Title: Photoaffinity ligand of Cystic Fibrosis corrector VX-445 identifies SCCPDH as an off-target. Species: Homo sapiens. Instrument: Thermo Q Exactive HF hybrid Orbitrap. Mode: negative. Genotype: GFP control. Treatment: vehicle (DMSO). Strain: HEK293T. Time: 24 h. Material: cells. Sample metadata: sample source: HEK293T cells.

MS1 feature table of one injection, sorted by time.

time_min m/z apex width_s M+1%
4.36 252.994 4.9e4 13 -
4.36 497.024 2.5e4 4 -
4.36 165.836 6.8e4 12 -
4.36 220.987 5.2e4 11 -
4.36 229.134 5.2e4 5 -
4.36 167.836 2.9e4 6 -
4.36 257.005 2.6e4 3 -
4.37 192.076 6.0e4 5 -
4.37 169.833 2.9e4 7 -
4.37 173.842 2.8e4 12 -
4.37 349.013 5.2e4 11 -
4.37 274.996 2.8e4 7 -
4.38 136.862 1.1e5 11 -
4.38 102.056 7.2e4 5 -
4.38 168.836 7.1e4 4 -
4.38 333.799 4.4e4 3 -
4.38 302.991 3.3e4 6 -
4.38 301.011 2.8e4 7 -
4.38 134.864 2.4e5 12 -
4.38 134.865 1.6e5 11 -
4.38 308.115 8.7e4 6 -
4.38 285.000 6.1e4 12 -
4.38 174.839 5.8e4 13 -
4.38 235.003 5.6e4 12 -
4.38 317.006 5.5e4 13 -
4.38 405.017 3.5e4 3 -
4.38 331.022 3.4e4 8 -
4.38 117.018 3.3e4 3 -
4.38 228.045 2.5e4 4 -
4.38 238.994 2.5e4 12 -
4.38 110.024 2.5e4 5 -
4.38 389.006 2.4e4 5 -
4.39 387.079 3.9e4 7 -
4.39 128.034 3.2e4 9 -
4.39 137.873 3.2e4 12 -
4.39 157.862 3.0e4 11 -
4.39 155.865 1.2e5 11 -
4.39 172.842 6.4e4 13 -
4.39 226.048 5.6e4 4 -
4.39 210.930 5.1e4 2 -
4.39 334.997 4.0e4 14 -
4.39 172.831 2.5e4 10 -
4.39 232.931 2.6e4 11 -
4.39 191.069 2.5e4 4 -
4.40 172.829 4.7e4 12 -
4.40 202.997 4.4e4 8 -
4.40 249.019 3.4e4 10 -
4.40 136.891 6.8e4 6 -
4.40 223.900 4.9e4 16 -
4.40 217.083 3.1e4 3 -
4.40 171.845 2.5e4 8 -
4.41 187.072 7.9e4 6 -
4.41 210.930 5.2e4 5 -
4.41 197.003 2.4e4 3 -
4.41 286.912 4.8e4 8 -
4.41 399.009 3.5e4 9 -
4.41 153.000 2.4e4 11 -
4.42 154.868 3.2e4 12 -
4.42 213.879 2.7e4 6 -
4.42 174.828 2.7e4 2 -
4.42 208.934 1.8e5 7 -
4.42 524.300 1.0e5 7 31
4.42 342.680 4.2e4 9 -
4.42 417.000 2.8e4 6 -
4.42 212.927 2.8e4 7 -
4.42 139.870 2.6e4 10 -
4.42 172.957 3.6e4 7 -
4.42 185.006 3.0e4 10 -
4.42 469.029 2.8e4 11 -
4.42 223.839 2.7e4 11 -
4.42 232.924 2.6e4 6 -
4.42 413.025 2.6e4 15 -
4.42 142.972 2.5e4 8 -
4.43 166.017 1.4e5 9 -
4.43 140.975 2.9e4 7 -
4.43 154.947 2.5e4 5 -
4.43 153.868 1.8e5 11 -
4.43 267.010 5.3e4 10 -
4.43 210.931 4.2e4 4 -
4.43 338.686 3.2e4 9 -
4.44 191.816 5.8e4 7 -
4.44 174.946 5.3e4 8 -
4.44 100.933 4.4e4 9 -
4.44 381.019 3.9e4 13 -
4.44 174.953 3.7e4 4 -
4.44 268.901 2.8e4 5 -
4.44 138.859 2.7e4 11 -
4.44 443.016 2.5e4 2 -
4.44 260.816 5.4e4 7 -
4.44 180.859 3.8e4 8 -
4.44 145.013 2.6e4 4 -
4.44 217.012 2.5e4 10 -
4.44 304.707 2.4e4 8 -
4.45 128.891 2.6e4 2 -
4.45 168.835 4.5e4 3 -
4.45 297.823 2.7e4 9 -
4.45 495.028 2.4e4 12 -
4.46 134.894 2.2e5 9 -
4.46 160.838 6.4e4 5 -
4.46 288.908 3.2e4 3 -
4.46 384.994 2.8e4 15 -
4.46 261.813 1.0e5 13 -
4.46 317.830 4.8e4 7 -
4.46 340.683 4.6e4 8 -
4.46 299.016 3.8e4 11 -
4.46 389.006 2.9e4 6 -
4.47 168.831 1.5e5 13 -
4.47 136.861 3.3e4 14 -
4.47 221.842 1.3e5 12 -
4.47 299.866 3.7e4 7 -
4.48 219.845 2.1e5 13 -
4.48 221.902 1.5e5 16 -
4.48 132.945 1.2e5 11 -
4.48 170.833 1.0e5 12 -
4.48 136.891 6.3e4 5 -
4.48 160.846 4.2e4 2 -
4.48 335.796 3.5e4 7 -
4.48 465.199 2.5e4 5 -
4.48 122.886 2.5e4 7 -
4.48 134.894 1.7e5 4 -
4.48 177.912 5.0e4 16 -
4.48 202.802 3.5e4 6 -
4.48 170.829 2.9e4 13 -
4.48 336.993 2.8e4 5 -
4.48 445.031 2.6e4 14 -
4.49 256.822 1.5e5 12 16
4.49 78.959 1.2e5 11 -
4.49 346.056 3.5e4 6 -
4.49 253.827 1.5e5 13 -
4.49 315.833 6.1e4 10 -
4.49 129.018 5.7e4 9 -
4.49 134.943 4.1e4 11 -
4.50 159.844 1.9e5 14 10
4.50 130.888 3.3e4 2 -
4.50 619.289 2.5e4 4 -
4.50 160.845 1.0e5 10 -
4.50 213.871 2.8e4 8 -
4.50 379.003 2.6e4 3 -
4.50 199.809 2.5e4 2 -
4.51 106.040 1.3e5 2 -
4.51 160.845 5.1e4 3 -
4.51 167.001 4.6e4 5 -
4.51 263.889 2.8e4 4 -
4.51 70.946 9.6e4 7 -
4.51 199.810 3.1e4 5 -
4.51 217.865 2.7e4 6 -
4.52 96.922 7.1e4 9 -
4.52 150.886 5.5e4 6 -
4.52 211.874 3.9e4 11 -
4.52 227.140 3.6e4 4 -
4.52 297.869 3.5e4 7 -
4.52 144.869 2.7e4 3 -
4.52 118.000 1.2e5 4 -
4.52 72.943 7.4e4 11 -
4.52 152.883 5.8e4 5 -
4.52 197.038 5.7e4 3 -
4.52 199.035 5.7e4 4 -
4.52 280.070 5.2e4 3 -
4.52 256.994 3.6e4 3 -
4.52 193.907 3.0e4 13 -
4.52 282.067 2.5e4 3 -
4.52 268.801 2.4e4 7 -
4.53 116.003 1.9e5 4 -
4.53 127.869 1.8e5 3 -
4.53 215.868 4.9e4 3 -
4.53 203.844 3.0e4 3 -
4.53 496.268 2.8e4 7 -
4.53 254.997 2.6e4 3 -
4.53 125.872 2.5e5 4 -
4.53 179.840 1.8e5 2 -
4.53 209.833 1.3e5 3 -
4.53 161.849 5.0e4 3 -
4.53 278.073 3.2e4 4 -
4.53 163.846 4.1e4 2 -
4.54 181.837 1.4e5 3 -
4.54 203.798 8.0e4 6 -
4.54 197.813 5.6e4 3 -
4.54 183.834 4.1e4 3 -
4.54 154.927 3.5e4 4 -
4.54 129.866 3.0e4 3 -
4.54 198.808 2.2e5 10 -
4.54 197.802 6.3e4 3 -
4.54 215.886 3.2e4 3 -
4.55 213.889 4.1e4 3 -
4.55 197.803 3.6e4 1 -
4.56 439.684 2.8e4 2 -
4.56 119.946 2.8e4 6 -
4.56 197.813 5.0e4 2 -
4.56 195.817 4.1e4 4 -
4.59 315.833 4.5e4 4 -
4.59 317.830 3.2e4 4 -
4.59 197.815 2.5e4 5 -
4.60 187.860 9.6e4 4 -
4.60 170.870 2.5e4 4 -
4.61 132.867 2.5e5 3 -
4.61 189.857 6.4e4 4 -
4.61 102.956 3.7e4 5 -
4.61 141.867 3.4e4 5 -
4.61 126.880 2.8e4 6 -
4.62 146.938 4.1e4 19 -
